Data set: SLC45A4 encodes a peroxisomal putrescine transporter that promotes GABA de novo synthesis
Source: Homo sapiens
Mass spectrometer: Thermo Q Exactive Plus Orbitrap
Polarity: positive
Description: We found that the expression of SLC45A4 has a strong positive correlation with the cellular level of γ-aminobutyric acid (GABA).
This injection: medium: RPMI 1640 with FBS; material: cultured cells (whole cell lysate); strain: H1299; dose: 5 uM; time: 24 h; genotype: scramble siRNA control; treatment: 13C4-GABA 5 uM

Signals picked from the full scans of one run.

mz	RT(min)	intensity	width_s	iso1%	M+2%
87.092	0.09	2.8e6	7	5	-
115.123	0.09	7.9e5	9	-	-
265.955	0.15	3.6e5	70	-	-
107.967	0.16	3.1e5	8	-	-
721.505	1.17	6.0e5	4	50	13
680.479	1.19	1.5e6	6	45	12
413.265	1.19	1.4e6	5	26	4
436.341	1.19	8.2e5	5	29	5
663.452	1.19	5.5e5	7	51	12
708.510	1.19	5.3e5	6	53	14
391.283	1.20	5.7e6	6	26	-
408.308	1.21	1.0e6	5	24	-
444.379	1.21	9.1e5	6	25	-
244.190	1.22	5.9e5	5	14	-
226.180	1.22	1.4e6	5	15	-
228.195	1.22	1.2e6	6	15	-
421.316	1.23	3.5e6	6	25	4
431.383	1.23	7.3e5	5	25	-
393.285	1.24	1.6e7	7	23	3
376.258	1.24	2.3e6	6	23	2
398.241	1.24	2.0e6	7	21	-
434.312	1.28	1.2e6	9	-	-
360.362	1.28	7.7e5	5	31	-
332.330	1.29	4.2e6	6	23	3
792.587	1.29	3.2e5	6	58	-
805.554	1.29	3.1e5	6	-	-
832.582	1.30	1.3e6	6	57	-
862.630	1.30	5.7e5	6	-	-
830.565	1.30	5.3e5	6	48	-
766.570	1.30	4.0e5	5	-	-
748.525	1.30	3.0e5	5	-	-
750.540	1.30	4.7e5	5	49	-
808.582	1.31	5.5e6	5	51	-
806.567	1.31	2.0e6	5	51	-
834.598	1.31	1.3e6	6	54	-
838.629	1.31	9.8e5	6	50	16
768.587	1.31	7.7e5	5	52	-
794.565	1.31	5.6e5	5	58	-
794.603	1.31	5.1e5	6	53	-
800.614	1.31	3.9e5	5	53	23
792.550	1.31	3.6e5	5	60	-
399.769	1.31	3.2e5	9	-	-
786.598	1.31	1.5e7	5	48	30
782.567	1.31	7.6e6	5	49	-
784.582	1.31	6.2e6	5	44	-
810.598	1.31	4.3e6	6	51	-
304.299	1.31	4.2e6	5	22	2
836.614	1.31	1.6e6	5	53	-
780.551	1.31	1.6e6	6	50	-
772.583	1.31	1.5e6	5	47	-
766.536	1.31	1.3e6	5	52	-
814.629	1.31	8.2e5	5	52	-
744.588	1.31	6.8e5	5	58	-
804.550	1.31	5.7e5	6	-	-
752.556	1.31	5.5e5	5	49	19
742.535	1.31	3.7e5	5	48	-
860.613	1.31	3.3e5	6	48	-
863.633	1.31	3.3e5	6	-	-
760.583	1.32	3.3e7	5	47	12
758.568	1.32	1.1e7	5	48	-
756.552	1.32	1.1e6	5	53	-
774.598	1.32	1.1e6	5	45	12
724.526	1.32	9.0e5	5	44	14
864.645	1.32	6.8e5	5	58	-
740.521	1.32	6.6e5	4	49	-
718.573	1.32	6.2e5	5	45	-
796.580	1.32	5.4e5	5	-	-
720.551	1.32	4.6e5	5	43	-
818.636	1.32	3.7e5	8	-	-
732.552	1.32	1.3e7	5	44	25
706.537	1.32	2.9e6	4	43	11
746.567	1.32	2.6e6	5	46	15
768.551	1.32	2.1e6	5	49	28
754.535	1.32	1.3e6	5	47	-
704.521	1.32	9.2e5	4	46	-
720.587	1.32	3.5e5	4	38	-
728.519	1.32	3.1e5	5	52	-
744.552	1.33	1.9e6	4	44	-
730.537	1.33	1.3e6	5	47	-
746.603	1.33	1.0e6	5	47	11
718.536	1.33	8.7e5	4	47	-
678.506	1.33	4.5e5	4	39	-
716.521	1.33	4.4e5	4	-	-
327.349	1.36	2.5e6	6	47	-
300.289	1.36	4.1e5	5	18	-
703.573	1.37	1.4e6	4	42	13
199.039	1.38	7.4e5	25	-	-
240.180	1.39	3.3e5	22	-	-
215.125	1.41	5.5e5	7	12	-
122.081	1.42	4.5e5	17	-	-
222.004	1.43	9.3e6	18	-	-
206.077	1.43	3.3e5	29	-	-
141.005	1.43	6.4e5	21	-	-
262.981	1.44	6.5e6	16	6	-
379.993	1.44	7.4e5	16	10	-
256.964	1.44	3.2e5	16	-	-
143.995	1.44	3.2e5	20	-	-
174.149	1.44	3.2e5	14	-	-
344.984	1.44	1.7e6	13	10	-
420.970	1.44	1.2e6	14	12	-
426.987	1.44	4.5e5	13	-	-
502.973	1.44	4.0e5	13	-	-
203.223	1.45	1.9e6	10	11	-
339.017	1.45	8.4e5	17	-	-
146.165	1.45	1.5e7	13	-	-
129.139	1.45	7.4e5	12	8	-
100.112	1.45	7.3e5	23	-	-
223.008	1.45	6.4e5	17	-	-
217.104	1.45	5.9e5	10	9	-
302.973	1.45	3.8e5	17	-	-
329.006	1.45	3.5e5	17	19	-
297.990	1.46	1.8e6	18	-	-
173.078	1.46	9.1e5	12	-	-
115.117	1.46	4.5e5	14	-	-
166.667	1.47	1.1e6	14	22	-
338.967	1.48	1.7e6	17	-	-
198.989	1.48	6.8e5	20	-	-
404.992	1.48	3.4e5	15	-	-
112.112	1.48	3.1e5	12	-	-
165.051	1.48	6.4e6	27	11	14
180.978	1.48	5.7e6	17	-	-
158.012	1.48	1.6e6	27	-	-
98.976	1.48	1.3e6	19	-	-
147.168	1.48	1.1e6	13	-	-
247.003	1.48	1.0e6	17	11	14
158.996	1.48	6.9e5	16	-	-
124.024	1.48	5.2e5	24	14	-
322.989	1.48	3.6e5	18	18	15
200.023	1.49	1.0e7	18	7	-
206.027	1.49	9.3e5	20	-	-
323.039	1.49	3.6e5	21	-	-
241.049	1.50	4.8e6	20	10	-
225.071	1.50	7.7e5	18	-	-
175.001	1.50	6.2e5	20	-	-
184.045	1.51	1.1e6	17	-	-
260.044	1.54	5.4e5	14	-	-
218.033	1.54	7.5e5	23	-	-
146.980	1.65	5.2e5	37	-	-
144.982	1.66	1.1e6	37	-	-
554.904	1.81	6.0e5	11	19	4
571.931	1.81	3.5e5	8	20	-
163.075	2.04	7.6e5	22	11	-
107.967	2.04	4.8e5	9	-	-
184.003	2.04	4.3e5	10	-	-
215.125	2.04	3.1e5	12	-	-
114.091	2.04	4.1e6	15	7	-
239.127	2.04	7.0e5	91	15	-
238.201	2.04	6.0e5	8	12	-
228.195	2.04	3.9e5	20	-	-
115.123	2.04	3.3e5	30	-	-
284.185	2.04	3.3e5	15	18	-
406.279	2.05	2.2e6	12	21	3
204.995	2.05	1.5e6	28	-	-
360.180	2.05	7.7e5	19	22	-
388.211	2.05	5.4e5	12	24	-
322.185	2.05	4.7e5	11	16	-
111.092	2.05	4.2e5	35	-	-
206.991	2.05	8.2e5	29	13	71
193.143	2.05	7.8e5	13	11	-
74.097	2.05	5.7e5	37	-	-
277.128	2.05	5.4e5	29	15	-
343.153	2.05	4.1e5	88	-	-
288.289	2.05	3.8e5	7	18	-
210.170	2.05	3.5e5	12	-	-
378.248	2.06	2.4e6	30	20	3
361.221	2.06	1.7e6	27	18	-
251.185	2.06	7.4e5	15	-	-
294.154	2.06	4.0e5	24	-	-
752.556	2.07	3.4e5	4	-	-
768.551	2.07	1.2e6	5	-	-
724.526	2.07	4.2e5	5	45	-
304.299	2.08	2.0e6	4	23	-
332.330	2.08	1.5e6	4	23	7
335.105	2.08	4.2e5	4	-	-
713.711	2.09	8.2e5	5	48	15
524.371	2.09	8.0e5	4	27	-
130.159	2.09	7.9e5	4	8	-
200.200	2.09	6.1e5	4	14	-
344.329	2.09	6.0e5	4	44	-
756.552	2.09	5.8e5	5	55	-
219.174	2.09	4.1e5	4	17	-
320.341	2.09	3.7e5	3	41	-
300.289	2.09	3.3e5	5	27	-
678.505	2.09	3.1e5	4	45	-
760.583	2.10	2.6e7	4	45	13
327.349	2.10	2.0e7	4	49	-
786.598	2.10	1.1e7	4	50	-
732.552	2.10	8.6e6	4	46	-
758.568	2.10	7.0e6	4	48	-
703.573	2.10	5.7e6	4	43	12
788.613	2.10	4.8e6	4	43	11
782.567	2.10	3.5e6	5	49	-
784.583	2.10	3.4e6	4	51	-
810.598	2.10	2.5e6	4	48	-
808.582	2.10	2.4e6	5	54	-
706.537	2.10	2.3e6	4	43	11
746.567	2.10	1.8e6	5	45	17
496.339	2.10	1.7e6	4	28	-
744.552	2.10	1.2e6	5	47	-
746.603	2.10	1.0e6	4	41	13
